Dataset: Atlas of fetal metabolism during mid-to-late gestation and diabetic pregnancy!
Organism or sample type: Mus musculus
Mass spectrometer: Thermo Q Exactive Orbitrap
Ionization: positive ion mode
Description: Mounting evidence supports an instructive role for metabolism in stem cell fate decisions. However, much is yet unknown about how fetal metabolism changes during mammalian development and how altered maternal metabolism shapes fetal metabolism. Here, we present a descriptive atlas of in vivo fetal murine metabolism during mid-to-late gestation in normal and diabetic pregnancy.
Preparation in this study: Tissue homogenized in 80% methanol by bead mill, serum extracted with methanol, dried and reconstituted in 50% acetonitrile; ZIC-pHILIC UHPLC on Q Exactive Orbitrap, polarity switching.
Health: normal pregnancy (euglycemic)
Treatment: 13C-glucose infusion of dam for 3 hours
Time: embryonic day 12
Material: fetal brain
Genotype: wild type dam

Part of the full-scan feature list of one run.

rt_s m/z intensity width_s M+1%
406 120.065 1.1e7 10 5
406 205.068 3.7e5 23 11
409 102.055 7.2e5 20 4
409 191.102 5.4e5 20 8
409 331.152 3.4e5 20 11
409 276.190 3.2e5 20 11
409 74.060 2.4e5 23 -
413 263.073 3.9e5 13 -
416 245.079 3.4e5 19 -
422 132.065 5.1e6 13 6
422 108.011 1.2e6 10 -
422 93.065 5.8e5 13 -
422 170.057 5.5e5 22 -
422 336.086 4.8e5 22 10
422 258.120 4.0e5 28 -
422 258.082 2.8e5 25 -
422 258.139 2.3e5 25 -
425 362.082 1.6e6 15 9
425 258.098 1.1e6 18 -
425 258.066 1.0e6 18 10
425 125.984 5.4e5 15 -
425 258.149 5.2e5 18 -
425 626.078 4.1e5 15 13
425 361.086 4.0e5 15 -
425 258.127 3.6e5 18 -
425 258.131 2.4e5 25 -
428 258.109 1.6e8 18 9
428 126.022 5.4e7 25 2
428 251.036 1.2e7 15 4
428 143.048 4.7e6 22 2
428 108.011 2.0e6 15 -
428 376.049 1.7e6 15 7
428 133.073 1.5e6 9 -
428 261.119 1.2e6 18 -
428 284.105 9.2e5 18 10
428 167.048 6.2e5 18 -
428 501.064 5.5e5 18 13
428 148.003 5.4e5 35 -
428 262.102 4.9e5 12 -
428 259.107 4.8e5 18 -
428 127.021 4.4e5 22 -
428 124.999 3.5e5 18 -
428 518.090 3.4e5 15 -
428 393.076 3.4e5 18 -
428 283.109 2.3e5 18 -
431 130.050 1.5e6 9 -
431 218.079 1.5e6 18 -
431 258.155 9.9e5 22 -
431 258.216 5.9e5 15 -
431 126.036 5.3e5 15 -
431 465.097 4.5e5 15 24
431 126.058 4.1e5 19 -
431 258.059 3.9e5 19 -
434 90.055 9.9e6 18 14
434 93.065 4.2e6 25 -
434 132.116 3.9e6 12 -
434 215.069 3.2e6 18 17
434 132.071 2.7e6 15 -
434 389.178 1.5e6 16 13
434 132.098 6.3e5 31 -
437 132.061 4.2e6 25 5
437 132.055 9.8e5 13 -
437 132.068 8.6e5 22 -
437 126.038 3.2e5 16 -
437 126.060 2.4e5 28 -
441 132.076 5.0e8 25 5
441 133.073 5.7e6 22 5
441 263.145 3.8e6 19 10
441 235.041 4.1e5 19 -
441 147.069 2.3e5 19 -
444 132.059 5.6e6 22 4
444 132.117 4.6e6 16 5
444 132.091 2.6e6 19 9
444 664.113 2.2e6 22 33
444 132.097 1.5e6 22 -
444 332.560 1.1e6 25 27
444 132.086 1.1e6 16 -
444 132.084 9.0e5 22 -
444 343.163 8.7e5 25 12
444 114.066 8.1e5 25 -
444 348.069 5.3e5 25 14
444 147.123 3.6e5 19 -
444 147.082 3.4e5 19 -
444 123.055 2.2e5 29 -
447 110.027 3.4e6 22 2
447 230.095 5.7e5 28 14
447 151.089 5.6e5 16 -
447 147.056 5.3e5 22 -
447 147.097 4.1e5 13 -
447 147.070 3.7e5 10 -
447 217.129 2.7e5 19 -
450 147.076 5.2e7 26 15
450 130.050 6.4e6 29 17
450 133.060 2.6e6 25 7
450 132.037 2.2e6 16 -
450 150.086 2.0e6 26 -
450 148.073 4.2e5 26 -
450 293.144 3.0e5 19 -
453 156.076 1.0e7 22 6
453 110.071 4.9e5 19 -
453 147.095 4.7e5 29 -
453 147.028 4.0e5 16 -
453 190.118 4.0e5 19 -
453 358.162 3.1e5 22 21
453 473.118 2.8e5 19 21
457 152.073 3.5e5 9 -
457 106.077 2.4e5 9 -
457 169.058 2.4e5 16 -
460 148.060 1.6e7 9 -
460 446.185 1.4e6 22 19
460 278.124 4.1e5 19 -
460 308.090 2.8e5 25 -
460 146.092 2.5e5 19 -
463 184.049 6.0e5 34 -
463 315.142 4.2e5 18 -
466 184.095 7.3e5 28 -
466 315.157 7.2e5 28 25
466 190.070 4.4e5 22 -
466 339.141 3.6e5 31 16
466 175.071 2.6e5 31 -
466 361.181 2.2e5 18 -
469 104.071 1.1e7 18 15
469 184.140 2.7e6 28 -
469 216.062 2.6e6 25 6
469 399.128 8.4e5 22 13
469 87.044 5.6e5 22 13
469 86.060 5.1e5 22 -
469 107.081 3.9e5 22 16
472 148.060 3.0e7 22 -
472 150.067 1.2e7 22 -
472 149.063 9.3e6 22 -
472 184.069 6.8e6 31 -
472 184.007 3.7e6 12 5
472 151.070 3.6e6 28 -
472 184.081 2.2e6 28 -
472 152.073 1.4e6 28 16
472 184.106 9.4e5 31 -
472 106.050 6.5e5 28 -
472 366.953 2.7e5 28 -
472 102.055 2.5e5 22 -
475 184.073 4.6e8 28 6
475 367.138 5.3e7 25 11
475 130.050 1.7e6 19 -
475 185.070 1.6e6 28 -
475 550.203 1.1e6 19 21
475 124.999 4.6e5 28 -
475 98.984 3.4e5 16 -
475 148.040 3.1e5 25 -
475 148.054 2.2e5 25 -
478 184.099 4.5e6 22 5
478 184.066 4.3e6 25 -
478 184.004 1.5e6 28 13
478 184.057 1.2e6 16 -
478 76.040 8.7e5 16 -
478 184.059 6.4e5 28 -
478 389.120 5.7e5 28 -
478 184.037 5.6e5 28 -
478 367.214 3.6e5 25 -
478 367.119 3.5e5 13 -
478 578.225 3.0e5 19 -
482 184.082 2.2e6 28 -
482 395.159 1.8e6 34 13
482 427.104 1.2e6 31 16
482 206.055 1.1e6 37 -
482 184.053 5.7e5 25 -
482 184.087 5.1e5 34 -
482 136.051 4.9e5 13 -
485 144.065 3.3e5 16 -
485 184.144 2.9e5 31 -
485 582.209 2.7e5 16 28
485 137.054 2.3e5 13 -
488 162.076 4.8e6 25 7
488 184.101 1.7e6 13 -
488 184.048 1.4e6 37 -
488 184.089 6.1e5 15 -
488 168.043 3.6e5 22 -
488 158.044 3.5e5 22 -
488 222.028 2.5e5 37 -
488 246.078 2.4e5 40 -
488 428.177 2.2e5 19 -
491 134.044 4.0e6 22 -
491 176.055 2.7e6 22 10
491 176.103 1.7e6 22 10
491 135.048 1.1e6 22 -
491 136.051 9.6e5 15 -
491 245.112 3.8e5 22 19
491 137.054 3.0e5 12 15
491 159.076 2.5e5 22 -
494 399.143 5.6e6 18 21
494 118.061 8.1e5 19 5
494 402.153 2.3e5 22 -
497 489.113 7.0e5 19 19
500 276.118 6.2e5 19 19
500 173.020 5.3e5 16 10
503 262.050 3.2e6 56 -
506 395.107 1.2e6 19 10
506 231.097 5.4e5 19 13
506 234.024 3.1e5 25 -
506 184.009 2.3e5 15 -
509 212.042 3.4e7 19 5
